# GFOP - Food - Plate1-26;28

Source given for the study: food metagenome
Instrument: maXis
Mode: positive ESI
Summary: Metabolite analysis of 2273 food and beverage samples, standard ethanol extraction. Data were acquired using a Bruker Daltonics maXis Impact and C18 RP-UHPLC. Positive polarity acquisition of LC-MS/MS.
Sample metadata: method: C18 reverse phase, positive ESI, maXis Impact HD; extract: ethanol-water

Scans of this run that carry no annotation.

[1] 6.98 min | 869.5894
+++, >30%: m/z 307.2746, 133.0911
++, 10-30%: m/z 308.2779, 177.1187, 89.0640
+, <10%: m/z 351.3021, 333.2911, 309.2830, 289.2631, 283.1855, 239.1578, 221.1464, 195.1302, 175.1035, 145.0917, 134.0944, 131.0754, 87.0484

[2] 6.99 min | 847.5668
+++, >30%: m/z 307.2716, 133.0898
++, 10-30%: m/z 308.2751, 177.1171, 89.0632
+, <10%: m/z 351.2994, 309.2796, 289.2604, 283.1821, 263.2443, 239.1553, 221.1439, 195.1284, 175.1014, 145.0902, 134.0934, 131.0741, 87.0475

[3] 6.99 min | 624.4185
+++, >30%: m/z 307.2717, 133.0901
++, 10-30%: m/z 308.2749, 177.1171, 89.0632
+, <10%: m/z 622.0452, 309.2807, 263.2440, 245.2334, 195.1283, 145.0905, 134.0936, 131.0743, 123.1203, 109.1047, 95.0889, 87.0476, 81.0733

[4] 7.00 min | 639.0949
+++, >30%: m/z 307.2718, 133.0899
++, 10-30%: m/z 308.2750, 177.1172, 89.0633
+, <10%: m/z 309.2815, 263.2437, 245.2334, 239.1560, 195.1286, 145.0906, 134.0934, 124.0844, 123.1205, 109.1047, 95.0890, 87.0478, 81.0732

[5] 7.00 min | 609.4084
+++, >30%: m/z 307.2717, 133.0899
++, 10-30%: m/z 308.2753, 177.1171, 89.0632
+, <10%: m/z 309.2809, 263.2442, 245.2333, 239.1561, 195.1281, 151.1009, 145.0901, 134.0932, 131.0744, 123.1208, 109.1043, 95.0889, 87.0476

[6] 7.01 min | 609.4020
+++, >30%: m/z 307.2685, 133.0885
++, 10-30%: m/z 308.2717, 177.1152, 89.0624
+, <10%: m/z 309.2783, 263.2419, 245.2301, 239.1532, 195.1261, 151.0993, 145.0889, 134.0925, 123.1191, 109.1038, 95.0880, 87.0469, 81.0725

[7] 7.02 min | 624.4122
+++, >30%: m/z 307.2685, 133.0885
++, 10-30%: m/z 308.2720, 177.1153, 89.0623
+, <10%: m/z 622.0396, 309.2780, 263.2411, 245.2302, 239.1524, 195.1258, 151.0999, 145.0889, 134.0919, 109.1038, 101.0622, 95.0882, 87.0467

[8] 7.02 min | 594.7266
+++, >30%: m/z 307.2684, 133.0886
++, 10-30%: m/z 308.2720, 177.1154, 89.0623
+, <10%: m/z 309.2781, 263.2414, 245.2311, 239.1527, 195.1260, 145.0885, 134.0916, 123.1193, 109.1035, 101.0620, 95.0882, 87.0468, 81.0728

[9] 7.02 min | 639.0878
+++, >30%: m/z 307.2686, 133.0884
++, 10-30%: m/z 308.2723, 177.1155, 89.0624
+, <10%: m/z 309.2779, 245.2310, 239.1535, 195.1258, 151.1004, 145.0889, 134.0920, 124.0836, 123.1187, 109.1036, 101.0622, 95.0880, 87.0466

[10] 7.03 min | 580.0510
+++, >30%: m/z 307.2686, 133.0885
++, 10-30%: m/z 308.2719, 177.1152, 89.0623
+, <10%: m/z 309.2770, 263.2418, 245.2300, 239.1529, 195.1263, 145.0890, 134.0924, 123.1195, 109.1034, 101.0626, 95.0879, 87.0463, 81.0727

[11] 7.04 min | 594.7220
+++, >30%: m/z 307.2661, 133.0874
++, 10-30%: m/z 308.2696, 177.1140, 89.0616
+, <10%: m/z 309.2760, 263.2392, 245.2287, 239.1503, 195.1251, 145.0875, 134.0908, 123.1184, 109.1029, 101.0612, 95.0872, 87.0462, 81.0718

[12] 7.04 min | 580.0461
+++, >30%: m/z 307.2659, 133.0876
++, 10-30%: m/z 308.2695, 177.1138, 89.0618
+, <10%: m/z 309.2761, 263.2388, 245.2287, 239.1508, 195.1248, 145.0876, 134.0910, 123.1183, 109.1029, 101.0619, 95.0874, 87.0461, 81.0717

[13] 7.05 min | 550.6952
+++, >30%: m/z 307.2662, 133.0876
++, 10-30%: m/z 308.2695, 177.1141, 89.0616
+, <10%: m/z 309.2764, 263.2400, 245.2280, 195.1249, 145.0880, 134.0911, 123.1179, 121.1023, 109.1029, 101.0615, 95.0872, 87.0461, 81.0719

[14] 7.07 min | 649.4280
+++, >30%: m/z 307.2638, 133.0866
++, 10-30%: m/z 308.2672, 177.1130, 89.0610
+, <10%: m/z 646.3875, 309.2749, 305.2480, 263.2368, 245.2269, 145.0865, 134.0896, 131.0710, 123.1172, 109.1011, 95.0865, 87.0457, 81.0717

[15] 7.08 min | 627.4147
+++, >30%: m/z 307.2639, 133.0866
++, 10-30%: m/z 308.2674, 177.1125, 89.0611
+, <10%: m/z 309.2755, 305.2480, 263.2371, 245.2265, 195.1227, 145.0867, 134.0902, 123.1171, 109.1013, 101.0607, 95.0862, 87.0453, 81.0714

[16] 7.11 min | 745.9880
+++, >30%: m/z 307.2615, 133.0857
++, 10-30%: m/z 308.2653, 177.1112, 89.0603
+, <10%: m/z 744.4508, 323.2562, 309.2714, 263.2364, 245.2236, 221.1366, 155.0991, 131.0709, 124.0799, 109.1019, 102.0678, 95.0866, 87.0446

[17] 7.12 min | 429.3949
+++, >30%: m/z 429.3952, 282.2964, 148.1059
++, 10-30%: m/z 283.2996, 100.0824
+, <10%: m/z 284.3036, 149.1089, 131.0986, 130.0930

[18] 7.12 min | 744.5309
+++, >30%: m/z 307.2821
++, 10-30%: m/z 308.2855, 177.1232, 133.0944
+, <10%: m/z 741.9938, 741.4917, 351.3110, 309.2912, 289.2701, 263.2531, 245.2411, 221.1518, 155.1090, 146.1029, 124.0887, 102.0746, 95.0922, 89.0663

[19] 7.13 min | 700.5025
+++, >30%: m/z 307.2821
++, 10-30%: m/z 308.2854, 177.1232, 133.0944
+, <10%: m/z 309.2917, 289.2701, 263.2532, 245.2416, 221.1517, 155.1091, 146.1031, 124.0885, 109.1079, 102.0743, 95.0923, 89.0663

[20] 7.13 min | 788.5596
+++, >30%: m/z 307.2820
++, 10-30%: m/z 308.2855, 177.1231, 133.0944
+, <10%: m/z 785.5220, 351.3116, 309.2906, 289.2707, 263.2527, 245.2409, 221.1517, 155.1090, 146.1029, 124.0889, 102.0743, 95.0919, 89.0662, 87.0510

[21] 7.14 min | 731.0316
+++, >30%: m/z 307.2820
++, 10-30%: m/z 308.2853, 177.1232, 133.0944
+, <10%: m/z 351.3120, 309.2917, 289.2708, 263.2538, 245.2410, 221.1517, 155.1086, 124.0889, 109.1082, 102.0747, 95.0922, 89.0663, 87.0505

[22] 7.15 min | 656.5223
+++, >30%: m/z 307.3045
++, 10-30%: m/z 308.3081, 133.1041, 89.0728
+, <10%: m/z 309.3143, 263.2724, 245.2590, 177.1360, 155.1206, 146.1137, 124.0977, 109.1163, 102.0820, 95.0992, 87.0570, 81.0821

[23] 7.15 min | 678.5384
+++, >30%: m/z 307.3045
++, 10-30%: m/z 308.3082, 133.1042
+, <10%: m/z 309.3140, 289.2914, 263.2722, 245.2596, 177.1362, 155.1207, 146.1138, 124.0977, 109.1164, 102.0821, 95.0992, 89.0727

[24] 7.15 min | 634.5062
+++, >30%: m/z 307.3047
++, 10-30%: m/z 308.3084, 133.1043, 89.0728
+, <10%: m/z 309.3144, 263.2723, 245.2597, 177.1362, 155.1205, 124.0978, 109.1166, 102.0821, 95.0993

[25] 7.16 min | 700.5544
+++, >30%: m/z 307.3046
++, 10-30%: m/z 308.3083, 133.1042, 89.0727
+, <10%: m/z 309.3141, 289.2918, 263.2724, 245.2591, 221.1683, 177.1365, 155.1207, 146.1138, 124.0975, 109.1165, 102.0823, 95.0991, 87.0571

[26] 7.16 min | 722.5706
+++, >30%: m/z 307.3045
++, 10-30%: m/z 308.3082, 133.1040, 89.0726
+, <10%: m/z 309.3140, 289.2914, 263.2721, 245.2586, 221.1691, 177.1365, 155.1204, 146.1134, 124.0976, 109.1162, 102.0822, 95.0993, 87.0570, 80.0661

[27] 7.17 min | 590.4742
+++, >30%: m/z 307.3046
++, 10-30%: m/z 308.3081, 133.1042, 89.0727
+, <10%: m/z 309.3146, 263.2722, 245.2595, 177.1362, 155.1203, 124.0978, 123.1339, 109.1164, 102.0821, 95.0991, 81.0820

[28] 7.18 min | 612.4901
+++, >30%: m/z 307.3045
++, 10-30%: m/z 308.3080, 133.1041, 89.0728
+, <10%: m/z 309.3145, 263.2722, 245.2591, 177.1361, 155.1205, 124.0979, 109.1164, 102.0820, 95.0991, 87.0568, 81.0823

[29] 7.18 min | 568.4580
+++, >30%: m/z 307.3045
++, 10-30%: m/z 308.3080, 133.1042, 89.0727
+, <10%: m/z 309.3148, 263.2722, 245.2594, 177.1362, 147.1368, 124.0979, 123.1339, 121.1175, 109.1164, 102.0820, 95.0992, 81.0821

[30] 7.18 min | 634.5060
+++, >30%: m/z 307.3046
++, 10-30%: m/z 308.3079, 133.1041, 89.0727
+, <10%: m/z 309.3148, 263.2719, 245.2589, 177.1362, 155.1206, 146.1138, 124.0978, 123.1337, 109.1168, 102.0821, 95.0991, 87.0568, 81.0818

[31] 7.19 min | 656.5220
+++, >30%: m/z 307.3045
++, 10-30%: m/z 308.3079, 133.1040, 89.0728
+, <10%: m/z 309.3138, 263.2726, 245.2594, 177.1360, 155.1205, 146.1138, 124.0978, 109.1165, 102.0817, 95.0991

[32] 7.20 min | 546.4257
+++, >30%: m/z 307.2952
++, 10-30%: m/z 308.2987, 133.1001, 89.0700
+, <10%: m/z 309.3056, 263.2643, 245.2517, 177.1306, 147.1320, 137.1467, 135.1310, 124.0940, 123.1297, 121.1140, 109.1129, 102.0789, 95.0963, 81.0797

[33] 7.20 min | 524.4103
+++, >30%: m/z 307.2951
++, 10-30%: m/z 308.2986, 133.1002, 89.0701
+, <10%: m/z 309.3059, 263.2643, 245.2516, 177.1308, 161.1494, 147.1321, 135.1310, 124.0939, 123.1302, 121.1140, 109.1127, 102.0787, 95.0963, 81.0795

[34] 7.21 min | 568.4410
+++, >30%: m/z 307.2949
++, 10-30%: m/z 308.2986, 133.1000, 89.0700
+, <10%: m/z 309.3050, 263.2643, 245.2516, 177.1306, 135.1310, 124.0938, 123.1301, 121.1141, 109.1130, 102.0788, 95.0963, 87.0545, 81.0797

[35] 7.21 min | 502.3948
+++, >30%: m/z 307.2951
++, 10-30%: m/z 308.2985, 133.1003, 95.0961, 89.0701
+, <10%: m/z 309.3062, 263.2646, 245.2519, 177.1306, 161.1496, 147.1324, 137.1467, 135.1312, 123.1298, 121.1141, 109.1131, 107.0972, 81.0796

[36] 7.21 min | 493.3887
+++, >30%: m/z 307.2950
++, 10-30%: m/z 308.2984, 133.1002, 95.0963, 89.0698
+, <10%: m/z 309.3063, 263.2632, 245.2506, 177.1307, 161.1497, 147.1317, 137.1468, 135.1308, 123.1293, 121.1137, 109.1134, 107.0975, 81.0795

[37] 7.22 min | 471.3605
+++, >30%: m/z 307.2866
++, 10-30%: m/z 308.2901, 133.0965, 109.1102, 95.0930, 89.0677
+, <10%: m/z 309.2954, 263.2594, 245.2455, 177.1266, 161.1461, 147.1292, 137.1431, 135.1276, 123.1259, 121.1107, 107.0939, 81.0772

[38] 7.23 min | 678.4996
+++, >30%: m/z 307.2869
++, 10-30%: m/z 308.2903, 177.1259, 133.0966, 89.0676
+, <10%: m/z 351.3169, 309.2969, 289.2751, 245.2451, 239.1673, 195.1383, 155.1110, 124.0905, 109.1104, 102.0762, 95.0939

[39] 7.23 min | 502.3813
+++, >30%: m/z 307.2865
++, 10-30%: m/z 308.2905, 133.0970, 89.0676
+, <10%: m/z 309.2975, 263.2568, 245.2450, 177.1263, 161.1439, 147.1281, 137.1427, 135.1273, 123.1264, 121.1108, 109.1097, 102.0759, 95.0938, 81.0778

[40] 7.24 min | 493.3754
+++, >30%: m/z 307.2870
++, 10-30%: m/z 308.2904, 133.0961, 95.0939, 89.0673
+, <10%: m/z 309.2978, 263.2564, 245.2457, 177.1253, 149.1460, 147.1286, 137.1446, 123.1268, 121.1106, 109.1101, 107.0934, 102.0775, 81.0776

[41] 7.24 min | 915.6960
+++, >30%: m/z 307.2873
++, 10-30%: m/z 308.2906, 133.0965
+, <10%: m/z 897.6849, 439.3765, 351.3171, 333.3049, 325.2991, 309.2941, 289.2754, 263.2574, 177.1261, 89.0677

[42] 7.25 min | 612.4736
+++, >30%: m/z 307.2961
++, 10-30%: m/z 308.2993, 133.1004, 89.0703
+, <10%: m/z 309.3053, 263.2647, 245.2523, 239.1745, 195.1438, 177.1311, 124.0946, 123.1301, 109.1134, 102.0793, 95.0964, 81.0797

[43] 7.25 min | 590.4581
+++, >30%: m/z 307.2961
++, 10-30%: m/z 308.2997, 133.1005, 89.0703
+, <10%: m/z 309.3059, 263.2648, 245.2522, 195.1440, 177.1313, 151.1129, 124.0944, 123.1302, 109.1134, 102.0794, 95.0965, 81.0800

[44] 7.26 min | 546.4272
+++, >30%: m/z 307.2960
++, 10-30%: m/z 308.2993, 133.1003, 89.0702
+, <10%: m/z 309.3061, 263.2646, 245.2523, 195.1435, 177.1312, 161.1498, 151.1127, 147.1322, 135.1312, 123.1303, 121.1147, 109.1136, 95.0967, 81.0797

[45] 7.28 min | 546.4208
+++, >30%: m/z 307.2925
++, 10-30%: m/z 308.2961, 133.0991, 89.0695
+, <10%: m/z 309.3029, 263.2619, 245.2497, 195.1411, 177.1293, 147.1311, 137.1457, 135.1296, 123.1288, 121.1130, 109.1119, 95.0956, 81.0787

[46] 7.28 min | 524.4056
+++, >30%: m/z 307.2927
++, 10-30%: m/z 308.2960, 133.0992, 89.0694
+, <10%: m/z 309.3013, 263.2618, 245.2500, 195.1408, 177.1291, 161.1480, 147.1312, 137.1461, 135.1296, 123.1293, 121.1129, 109.1123, 95.0955, 81.0790

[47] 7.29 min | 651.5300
+++, >30%: m/z 307.2926
++, 10-30%: m/z 308.2960, 133.0990
+, <10%: m/z 371.2637, 325.3051, 309.3011, 263.2617, 245.2496, 177.1295, 95.0958, 89.0691

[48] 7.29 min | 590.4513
+++, >30%: m/z 307.2924
++, 10-30%: m/z 308.2960, 133.0988, 89.0691
+, <10%: m/z 587.4594, 309.3015, 263.2613, 245.2502, 177.1290, 123.1285, 109.1121, 102.0776, 95.0957, 81.0785

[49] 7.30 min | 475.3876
+++, >30%: m/z 307.2790
++, 10-30%: m/z 308.2825, 195.1328, 133.0936
+, <10%: m/z 263.2503, 245.2390, 161.1408, 151.1064, 149.1407, 147.1245, 135.1239, 123.1238, 121.1078, 109.1073, 97.1071, 95.0914, 89.0654, 81.0755

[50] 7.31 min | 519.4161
+++, >30%: m/z 307.2790
++, 10-30%: m/z 308.2821, 239.1609, 133.0933
+, <10%: m/z 325.2897, 309.2886, 263.2503, 245.2388, 195.1329, 177.1208, 161.1408, 149.1402, 147.1243, 123.1235, 109.1071, 95.0910, 89.0656, 81.0753

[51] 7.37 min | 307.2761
+++, >30%: m/z 307.2746, 109.1057, 99.0491, 95.0899
++, 10-30%: m/z 123.1219, 121.1084, 107.0908, 93.0744, 81.0743, 79.0578
+, <10%: m/z 245.2358, 137.1416, 135.1232, 133.1067, 119.0911, 91.0578, 83.0907, 67.0595

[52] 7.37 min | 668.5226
+++, >30%: m/z 307.2758
++, 10-30%: m/z 308.2791, 133.0916
+, <10%: m/z 589.4547, 335.3082, 309.2864, 245.2365, 177.1194, 89.0645

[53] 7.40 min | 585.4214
+++, >30%: m/z 585.4195, 335.3082, 307.2755, 133.0910
++, 10-30%: m/z 336.3114, 177.1193, 95.0900, 89.0639
+, <10%: m/z 583.4036, 525.3104, 323.2715, 308.2795, 291.2793, 145.0919, 124.0860, 123.1220, 109.1062, 87.0486

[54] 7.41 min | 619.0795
+++, >30%: m/z 335.3004, 133.0882, 89.0620
++, 10-30%: m/z 540.0161, 336.3031, 307.2679, 177.1148, 95.0876
+, <10%: m/z 558.0258, 477.9962, 291.2734, 145.0880, 131.0736, 124.0839, 123.1189, 109.1036, 102.0695, 87.0466

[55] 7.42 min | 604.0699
+++, >30%: m/z 335.2998, 307.2680, 133.0882, 89.0623
++, 10-30%: m/z 336.3035, 177.1148, 95.0877
+, <10%: m/z 325.2788, 308.2713, 291.2733, 145.0890, 137.1355, 124.0838, 123.1184, 121.1031, 109.1036, 87.0463, 81.0724

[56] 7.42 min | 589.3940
+++, >30%: m/z 335.2998, 307.2682, 133.0884, 89.0620
++, 10-30%: m/z 586.4089, 336.3033, 177.1149, 109.1031, 95.0879
+, <10%: m/z 308.2726, 291.2726, 145.0885, 137.1355, 124.0836, 123.1189, 102.0696, 87.0461, 81.0727

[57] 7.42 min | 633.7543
+++, >30%: m/z 335.3004, 307.2682, 177.1156, 133.0884, 89.0619
++, 10-30%: m/z 336.3031, 325.2789, 308.2715, 109.1036, 95.0881
+, <10%: m/z 630.4382, 145.0885, 134.0919, 124.0826, 123.1194, 102.0691, 87.0461, 81.0725

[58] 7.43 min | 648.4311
+++, >30%: m/z 335.3000, 307.2683, 177.1152, 133.0882, 89.0624
++, 10-30%: m/z 336.3044, 325.2790, 308.2711, 109.1032, 95.0879
+, <10%: m/z 305.2516, 291.2743, 245.2297, 221.1419, 145.0899, 134.0915, 102.0705, 87.0474

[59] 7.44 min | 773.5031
+++, >30%: m/z 335.2928, 133.0858
++, 10-30%: m/z 336.2961, 177.1113, 89.0604
+, <10%: m/z 770.9645, 770.4630, 337.3007, 307.2615, 305.2447, 291.2673, 221.1369, 175.0959, 145.0856, 131.0700, 109.1012, 95.0858, 87.0444

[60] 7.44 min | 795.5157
+++, >30%: m/z 335.2929, 133.0854
++, 10-30%: m/z 336.2964, 307.2616, 177.1116, 89.0602
+, <10%: m/z 792.9792, 792.4751, 349.2739, 337.3005, 325.2714, 291.2669, 221.1370, 175.0955, 145.0851, 134.0882, 131.0689, 95.0860

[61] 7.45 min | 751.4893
+++, >30%: m/z 335.2927, 133.0854
++, 10-30%: m/z 336.2959, 307.2608, 177.1110, 89.0604
+, <10%: m/z 748.9532, 748.4500, 337.3011, 325.2730, 291.2664, 221.1369, 175.0957, 145.0860, 131.0705, 123.1168, 109.1014, 95.0858

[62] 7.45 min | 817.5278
+++, >30%: m/z 335.2927, 133.0856
++, 10-30%: m/z 336.2961, 325.2710, 307.2611, 177.1112, 89.0603
+, <10%: m/z 814.9914, 814.4894, 349.2726, 337.2998, 308.2643, 221.1376, 175.0958, 145.0860, 131.0699, 95.0863, 87.0444

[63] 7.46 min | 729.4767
+++, >30%: m/z 335.2927, 133.0855
++, 10-30%: m/z 336.2968, 307.2616, 177.1114, 89.0603
+, <10%: m/z 726.9398, 726.4377, 337.3014, 325.2710, 305.2452, 291.2665, 221.1372, 175.0951, 145.0849, 134.0887, 109.1011, 95.0865

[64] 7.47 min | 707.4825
+++, >30%: m/z 335.3023, 133.0893
++, 10-30%: m/z 336.3053, 307.2700, 177.1160, 89.0625
+, <10%: m/z 704.9444, 337.3094, 325.2809, 321.2866, 308.2727, 305.2551, 291.2737, 145.0902, 123.1194, 109.1045, 95.0884, 87.0473

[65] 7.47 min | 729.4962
+++, >30%: m/z 335.3022, 133.0889
++, 10-30%: m/z 336.3052, 307.2699, 177.1160, 89.0627
+, <10%: m/z 726.4567, 349.2815, 325.2796, 308.2738, 305.2540, 291.2737, 221.1439, 145.0901, 109.1047, 101.0628, 95.0887, 87.0466

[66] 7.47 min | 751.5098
+++, >30%: m/z 335.3015, 307.2698, 133.0889
++, 10-30%: m/z 336.3048, 325.2808, 308.2730, 177.1160, 89.0628
+, <10%: m/z 748.9728, 748.4694, 349.2815, 221.1431, 145.0905, 134.0922, 131.0735, 109.1033, 95.0884, 87.0475

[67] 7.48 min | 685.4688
+++, >30%: m/z 335.3017, 307.2695, 133.0889, 89.0628
++, 10-30%: m/z 336.3051, 325.2812, 321.2858, 308.2730, 305.2549, 177.1158, 145.0902
+, <10%: m/z 682.4280, 221.1431, 131.0726, 109.1032, 95.0889, 87.0473, 81.0728

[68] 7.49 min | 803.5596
+++, >30%: m/z 325.2905, 307.2793, 133.0932
++, 10-30%: m/z 335.3124, 326.2942, 308.2830, 184.0834, 177.1217, 89.0653
+, <10%: m/z 801.0223, 800.5204, 263.2498, 245.2390, 221.1494, 175.1060, 145.0941, 131.0773, 87.0494

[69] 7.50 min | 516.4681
+++, >30%: m/z 516.4680, 165.0997
++, 10-30%: m/z 166.1032, 88.0814
+, <10%: m/z 514.4498, 335.3112, 325.2896, 308.2813, 307.2791, 205.1329, 137.1040, 133.0933, 109.1078, 95.0915, 89.0657

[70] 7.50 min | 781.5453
+++, >30%: m/z 325.2908, 307.2792, 133.0931
++, 10-30%: m/z 326.2941, 308.2828, 245.2393, 177.1216, 89.0653
+, <10%: m/z 779.0085, 778.5053, 335.3124, 263.2506, 221.1500, 175.1059, 145.0942, 134.0964, 95.0915, 87.0498

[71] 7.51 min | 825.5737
+++, >30%: m/z 325.2907, 307.2789, 177.1218, 133.0930
++, 10-30%: m/z 326.2939, 308.2829, 89.0654
+, <10%: m/z 823.0369, 822.5345, 351.3079, 335.3119, 263.2505, 245.2393, 221.1502, 175.1056, 145.0938, 134.0965, 131.0774

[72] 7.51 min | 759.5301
+++, >30%: m/z 325.2906, 307.2794, 177.1214, 133.0933
++, 10-30%: m/z 326.2944, 308.2826, 245.2389, 89.0654
+, <10%: m/z 756.9938, 756.4911, 335.3126, 263.2498, 221.1504, 175.1056, 145.0939, 134.0961, 109.1075, 87.0495

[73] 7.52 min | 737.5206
+++, >30%: m/z 325.2924, 307.2810, 133.0939
++, 10-30%: m/z 326.2954, 308.2838, 177.1224, 89.0659
+, <10%: m/z 734.9843, 734.4792, 335.3123, 263.2515, 245.2399, 221.1510, 145.0947, 131.0782, 109.1078, 95.0920, 87.0501

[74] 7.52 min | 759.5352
+++, >30%: m/z 325.2922, 307.2806, 133.0938
++, 10-30%: m/z 326.2960, 308.2841, 177.1223, 89.0659
+, <10%: m/z 756.9969, 756.4940, 351.3099, 335.3134, 263.2522, 245.2401, 221.1514, 175.1070, 145.0943, 101.0666, 87.0504
